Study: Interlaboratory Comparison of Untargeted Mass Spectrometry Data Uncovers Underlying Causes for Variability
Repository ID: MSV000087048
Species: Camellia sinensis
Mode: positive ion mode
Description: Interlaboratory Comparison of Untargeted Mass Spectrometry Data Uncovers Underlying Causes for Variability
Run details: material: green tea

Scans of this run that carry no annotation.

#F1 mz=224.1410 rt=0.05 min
m/z:165.0553; height:100
m/z:93.0702; height:30
m/z:121.0662; height:29
m/z:97.9703; height:8
m/z:79.0551; height:7
m/z:166.0587; height:7
m/z:167.9172; height:5
m/z:122.0677; height:5
m/z:101.9490; height:4
m/z:58.0653; height:4

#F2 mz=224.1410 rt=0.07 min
m/z:165.0545; height:100
m/z:121.0655; height:38
m/z:93.0702; height:33
m/z:166.0590; height:11
m/z:167.9130; height:7
m/z:97.9686; height:7
m/z:101.9493; height:5
m/z:58.0645; height:5
m/z:141.9578; height:5
m/z:182.9628; height:5

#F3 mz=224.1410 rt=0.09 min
m/z:165.0553; height:100
m/z:121.0649; height:36
m/z:93.0702; height:28
m/z:166.0583; height:13
m/z:79.0535; height:9
m/z:101.9508; height:7
m/z:91.0549; height:6
m/z:138.9727; height:5
m/z:97.9685; height:5
m/z:137.9651; height:4

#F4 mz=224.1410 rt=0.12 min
m/z:165.0548; height:100
m/z:93.0704; height:31
m/z:121.0654; height:26
m/z:79.0542; height:10
m/z:166.0579; height:10
m/z:97.9687; height:9
m/z:101.9493; height:8
m/z:167.9151; height:7
m/z:119.0485; height:5
m/z:141.9591; height:4

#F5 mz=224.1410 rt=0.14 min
m/z:165.0548; height:100
m/z:93.0702; height:43
m/z:121.0642; height:34
m/z:166.0582; height:13
m/z:79.0539; height:12
m/z:97.9683; height:10
m/z:101.9492; height:8
m/z:119.0514; height:7
m/z:141.9600; height:7
m/z:167.9093; height:7

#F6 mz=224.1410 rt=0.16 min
m/z:165.0550; height:100
m/z:121.0655; height:32
m/z:93.0709; height:31
m/z:166.0571; height:12
m/z:101.9508; height:12
m/z:79.0548; height:8
m/z:167.9159; height:5
m/z:141.9584; height:4
m/z:182.9645; height:4
m/z:97.9696; height:4

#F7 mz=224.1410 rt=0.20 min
m/z:165.0547; height:100
m/z:93.0707; height:31
m/z:121.0657; height:29
m/z:97.9697; height:12
m/z:79.0542; height:11
m/z:101.9509; height:11
m/z:166.0577; height:11
m/z:167.9112; height:7
m/z:141.9608; height:6
m/z:119.0517; height:5

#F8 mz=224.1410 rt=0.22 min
m/z:165.0553; height:100
m/z:93.0710; height:29
m/z:121.0650; height:27
m/z:97.9695; height:11
m/z:166.0576; height:11
m/z:79.0546; height:6
m/z:101.9508; height:5
m/z:141.9592; height:5
m/z:122.0675; height:4
m/z:137.9679; height:4

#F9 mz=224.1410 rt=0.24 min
m/z:165.0548; height:100
m/z:93.0703; height:35
m/z:121.0647; height:30
m/z:97.9681; height:12
m/z:166.0573; height:7
m/z:101.9484; height:6
m/z:167.9149; height:6
m/z:141.9607; height:6
m/z:91.0533; height:6
m/z:182.9611; height:5

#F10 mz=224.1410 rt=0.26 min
m/z:165.0552; height:100
m/z:93.0701; height:35
m/z:121.0653; height:29
m/z:166.0588; height:14
m/z:97.9688; height:13
m/z:101.9493; height:8
m/z:79.0561; height:8
m/z:141.9583; height:8
m/z:167.9135; height:8
m/z:119.0502; height:4

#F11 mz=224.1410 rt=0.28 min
m/z:165.0547; height:100
m/z:93.0704; height:31
m/z:121.0662; height:28
m/z:97.9693; height:13
m/z:79.0551; height:12
m/z:141.9595; height:7
m/z:166.0559; height:7
m/z:101.9483; height:6
m/z:167.9069; height:4
m/z:165.9133; height:4

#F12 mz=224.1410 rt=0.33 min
m/z:165.0550; height:100
m/z:93.0695; height:40
m/z:121.0667; height:31
m/z:97.9692; height:16
m/z:166.0588; height:11
m/z:101.9510; height:10
m/z:141.9587; height:10
m/z:79.0550; height:9
m/z:60.0794; height:5
m/z:182.9623; height:5

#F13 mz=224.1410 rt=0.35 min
m/z:165.0551; height:100
m/z:93.0704; height:33
m/z:121.0660; height:29
m/z:166.0574; height:10
m/z:101.9499; height:9
m/z:79.0534; height:7
m/z:119.0527; height:7
m/z:167.9117; height:7
m/z:97.9696; height:6
m/z:141.9604; height:4

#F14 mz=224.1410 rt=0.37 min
m/z:165.0562; height:100
m/z:93.0699; height:25
m/z:121.0660; height:22
m/z:166.0599; height:10
m/z:166.9630; height:9
m/z:79.0545; height:6
m/z:147.0001; height:5
m/z:166.9539; height:5
m/z:94.0733; height:5
m/z:163.9805; height:5

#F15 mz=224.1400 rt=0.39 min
m/z:165.0551; height:100
m/z:93.0704; height:40
m/z:121.0658; height:36
m/z:166.0571; height:13
m/z:79.0543; height:10
m/z:101.9499; height:10
m/z:166.9586; height:10
m/z:97.9703; height:7
m/z:120.9525; height:7
m/z:58.0645; height:6

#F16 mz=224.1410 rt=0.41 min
m/z:165.0550; height:100
m/z:93.0700; height:33
m/z:121.0655; height:27
m/z:90.9762; height:21
m/z:166.0581; height:9
m/z:79.0539; height:8
m/z:97.9685; height:4
m/z:60.0812; height:4
m/z:58.0651; height:3
m/z:158.9615; height:3

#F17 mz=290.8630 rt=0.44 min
m/z:122.9252; height:100
m/z:139.0396; height:49
m/z:234.9871; height:41
m/z:259.0909; height:31
m/z:211.0697; height:26
m/z:249.0414; height:23
m/z:147.0453; height:22
m/z:169.9655; height:21
m/z:169.0082; height:18
m/z:275.9907; height:17

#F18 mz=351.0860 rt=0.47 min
m/z:269.1123; height:100
m/z:317.1337; height:71
m/z:208.0603; height:49
m/z:174.0767; height:44
m/z:256.0814; height:30
m/z:238.0711; height:19
m/z:335.1438; height:19
m/z:128.0713; height:18
m/z:318.1337; height:18
m/z:299.1255; height:17

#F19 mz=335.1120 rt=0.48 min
m/z:253.1174; height:100
m/z:317.1332; height:29
m/z:175.0271; height:24
m/z:157.0616; height:20
m/z:174.0790; height:19
m/z:175.1028; height:18
m/z:261.0324; height:18
m/z:85.0233; height:17
m/z:114.0566; height:16
m/z:238.0764; height:15

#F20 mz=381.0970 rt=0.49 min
m/z:219.0276; height:100
m/z:201.0157; height:97
m/z:205.0833; height:31
m/z:204.0842; height:29
m/z:299.1258; height:21

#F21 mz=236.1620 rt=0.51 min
m/z:192.0655; height:100
m/z:109.0287; height:40
m/z:164.0707; height:34
m/z:179.0695; height:25
m/z:177.0575; height:19
m/z:154.0500; height:18
m/z:194.0815; height:17
m/z:193.0694; height:13
m/z:125.0256; height:13
m/z:218.1003; height:13

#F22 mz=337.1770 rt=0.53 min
m/z:301.1394; height:100
m/z:253.1185; height:90
m/z:158.0818; height:70
m/z:208.0603; height:53
m/z:256.0813; height:27
m/z:238.0707; height:26
m/z:319.1487; height:23
m/z:302.1420; height:17
m/z:283.1289; height:15
m/z:254.1211; height:14

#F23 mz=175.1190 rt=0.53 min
m/z:158.0817; height:100
m/z:84.0447; height:30
m/z:129.1028; height:22
m/z:130.0501; height:17
m/z:159.0841; height:10
m/z:107.0007; height:5
m/z:116.0058; height:5
m/z:130.0864; height:4
m/z:97.9946; height:3
m/z:112.0768; height:2

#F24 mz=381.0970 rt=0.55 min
m/z:201.0143; height:100
m/z:219.0264; height:75
m/z:247.0399; height:32
m/z:187.0196; height:24
m/z:157.0103; height:21
m/z:220.0303; height:21
m/z:337.1515; height:20
m/z:229.0299; height:18
m/z:265.0526; height:17

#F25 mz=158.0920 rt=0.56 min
m/z:106.9998; height:100
m/z:116.0057; height:68
m/z:97.9951; height:51
m/z:130.0870; height:38
m/z:85.0289; height:22
m/z:86.0040; height:15
m/z:76.9989; height:14
m/z:111.0920; height:13
m/z:98.9933; height:11
m/z:84.0439; height:8

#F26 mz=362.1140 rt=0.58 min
m/z:203.0529; height:100
m/z:185.0422; height:57
m/z:191.0388; height:52
m/z:200.0446; height:42
m/z:281.0705; height:23
m/z:182.0341; height:18
m/z:261.0273; height:11
m/z:272.0653; height:10
m/z:279.0401; height:9
m/z:85.0284; height:8

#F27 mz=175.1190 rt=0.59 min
m/z:158.0820; height:100
m/z:107.0003; height:42
m/z:84.0448; height:38
m/z:116.0058; height:35
m/z:129.1033; height:20
m/z:130.0500; height:20
m/z:97.9946; height:16
m/z:159.0849; height:12
m/z:137.0030; height:11
m/z:130.0874; height:6

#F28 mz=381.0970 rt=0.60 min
m/z:201.0178; height:100
m/z:191.9522; height:75
m/z:150.9518; height:56
m/z:219.0268; height:56
m/z:306.9866; height:51
m/z:307.0649; height:50
m/z:288.9808; height:43
m/z:181.9677; height:42
m/z:319.8848; height:40
m/z:281.0710; height:39

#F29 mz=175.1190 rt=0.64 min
m/z:158.0816; height:100
m/z:107.0000; height:88
m/z:116.0060; height:83
m/z:97.9937; height:51
m/z:84.0452; height:44
m/z:129.1021; height:23
m/z:137.0029; height:23
m/z:130.0502; height:21
m/z:134.9574; height:18
m/z:86.0035; height:16

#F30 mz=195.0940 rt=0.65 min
m/z:138.0667; height:100
m/z:134.9566; height:30
m/z:133.9476; height:27
m/z:118.9242; height:24
m/z:113.9646; height:20
m/z:113.9406; height:14
m/z:114.9482; height:10
m/z:154.9668; height:9
m/z:110.0715; height:9
m/z:139.0701; height:8
